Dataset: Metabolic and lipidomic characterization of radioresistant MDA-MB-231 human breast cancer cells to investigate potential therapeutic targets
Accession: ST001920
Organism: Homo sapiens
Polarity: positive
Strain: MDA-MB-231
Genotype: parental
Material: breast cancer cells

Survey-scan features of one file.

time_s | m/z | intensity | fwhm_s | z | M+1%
24 | 831.2 | 1.8e4 | 6 | - | -
24 | 1071.6 | 1.8e4 | 5 | - | -
25 | 576.9 | 2.9e4 | 5 | - | -
25 | 611.9 | 2.6e4 | 9 | - | -
25 | 643.1 | 1.8e4 | 2 | - | -
25 | 1030.3 | 1.7e4 | 2 | - | -
25 | 1043.7 | 1.6e4 | 4 | - | -
25 | 746.6 | 3.4e4 | 11 | - | -
25 | 625.3 | 2.3e4 | 12 | - | -
25 | 599.7 | 2.0e4 | 5 | - | -
25 | 1156.1 | 1.8e4 | 2 | - | -
25 | 748.8 | 1.7e4 | 4 | - | -
25 | 670.3 | 1.6e4 | 1 | - | -
25 | 811.9 | 1.6e4 | 2 | - | -
25 | 1058.5 | 1.6e4 | 3 | - | -
25 | 808.5 | 2.4e4 | 3 | - | -
25 | 615.0 | 2.3e4 | 5 | - | -
25 | 775.2 | 2.2e4 | 5 | 1 | 72
25 | 641.2 | 2.1e4 | 6 | - | -
25 | 565.2 | 2.0e4 | 10 | - | -
25 | 793.3 | 1.9e4 | 2 | - | -
25 | 813.6 | 1.8e4 | 6 | - | -
25 | 735.4 | 1.8e4 | 8 | - | -
25 | 805.5 | 1.6e4 | 1 | - | -
25 | 770.2 | 1.6e4 | 1 | - | -
25 | 782.5 | 3.3e4 | 5 | - | -
25 | 609.1 | 3.0e4 | 1 | - | -
25 | 798.6 | 2.3e4 | 10 | - | -
25 | 812.5 | 2.1e4 | 8 | - | -
25 | 836.1 | 2.0e4 | 8 | 1 | 69
25 | 1039.4 | 1.8e4 | 5 | - | -
25 | 591.5 | 1.6e4 | 3 | - | -
25 | 895.7 | 3.2e4 | 3 | - | -
25 | 821.3 | 2.7e4 | 2 | - | -
25 | 824.5 | 2.2e4 | 7 | - | -
25 | 564.0 | 1.9e4 | 2 | - | -
25 | 537.1 | 1.8e4 | 6 | - | -
25 | 616.2 | 1.8e4 | 6 | - | -
25 | 733.6 | 3.3e4 | 3 | - | -
25 | 623.0 | 2.1e4 | 3 | - | -
